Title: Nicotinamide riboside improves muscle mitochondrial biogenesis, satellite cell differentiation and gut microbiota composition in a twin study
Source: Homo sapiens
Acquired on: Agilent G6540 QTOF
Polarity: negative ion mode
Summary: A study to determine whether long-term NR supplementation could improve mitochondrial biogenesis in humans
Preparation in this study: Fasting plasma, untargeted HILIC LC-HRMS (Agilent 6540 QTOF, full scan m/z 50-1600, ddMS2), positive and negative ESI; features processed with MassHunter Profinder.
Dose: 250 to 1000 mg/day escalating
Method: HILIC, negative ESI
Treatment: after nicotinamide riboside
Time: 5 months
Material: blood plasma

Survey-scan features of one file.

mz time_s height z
602.996 29 1.3e3 -
755.000 29 1.3e3 -
488.994 29 1.3e3 -
713.005 29 1.3e3 -
264.993 30 2.3e3 -
645.002 30 1.4e3 -
621.005 30 1.4e3 -
203.002 30 6.9e3 -
428.995 31 1.4e3 -
614.999 32 1.7e3 -
187.007 32 5.1e4 1
372.997 32 1.3e3 -
172.992 33 3.4e4 -
382.992 33 1.7e3 -
367.158 35 2.4e4 1
735.321 35 8.1e3 -
369.173 35 6.2e3 -
397.205 36 1.3e4 -
178.881 36 5.0e3 -
180.878 37 2.9e3 -
212.002 38 4.4e4 -
446.995 38 2.7e3 -
838.592 39 4.0e3 -
424.995 39 1.5e3 -
402.997 39 1.4e3 -
529.002 39 1.3e3 -
224.995 39 1.3e3 -
850.561 40 1.8e4 1
852.573 40 1.1e4 1
854.590 40 1.0e4 1
326.991 40 2.9e3 -
318.990 40 1.8e3 -
386.995 40 1.5e3 -
581.002 40 1.4e3 -
420.997 40 1.4e3 -
291.006 40 1.3e3 -
665.006 40 1.3e3 -
366.995 40 1.3e3 -
826.561 40 2.6e4 1
824.544 40 6.8e3 1
408.994 40 2.5e3 -
268.987 40 1.9e3 -
436.995 40 1.6e3 -
380.996 40 1.5e3 -
470.998 40 1.5e3 -
306.997 40 1.5e3 -
314.991 40 1.5e3 -
333.000 40 1.4e3 -
479.000 40 1.4e3 -
595.001 40 1.3e3 -
828.576 41 1.4e4 1
830.590 41 1.0e4 1
341.001 41 2.0e3 -
259.001 41 1.9e3 -
294.986 41 1.9e3 -
274.995 41 1.5e3 -
484.997 41 1.5e3 -
394.995 41 1.4e3 -
339.000 41 1.4e3 -
552.997 41 1.3e3 -
316.993 41 1.3e3 -
802.560 41 4.6e4 1
804.573 41 2.0e4 1
452.995 41 1.5e3 -
534.997 41 1.4e3 -
336.993 41 1.4e3 -
600.999 41 1.4e3 -
394.987 41 1.3e3 -
611.000 41 1.3e3 -
448.995 41 1.3e3 -
776.544 42 3.9e3 1
800.540 42 3.3e3 -
350.994 42 2.1e3 -
426.992 42 1.5e3 -
370.996 42 1.5e3 -
396.991 42 1.3e3 -
617.002 42 1.3e3 -
722.512 43 3.2e3 -
748.525 43 3.0e3 -
418.992 43 1.4e3 -
450.992 43 1.4e3 -
762.507 44 3.2e3 1
103.040 46 6.0e3 -
453.001 46 1.4e3 -
520.996 46 1.3e3 -
117.056 48 5.2e3 -
225.064 51 3.2e3 -
244.989 51 1.6e3 -
440.999 54 1.3e3 -
385.170 54 1.4e3 -
129.056 55 2.4e4 -
747.565 57 2.8e3 1
764.556 59 9.8e3 1
61.989 59 6.1e3 -
762.539 59 5.1e3 1
241.900 59 4.1e3 -
750.540 59 1.4e3 -
736.525 60 2.6e3 1
378.999 61 1.7e3 -
384.995 61 1.6e3 -
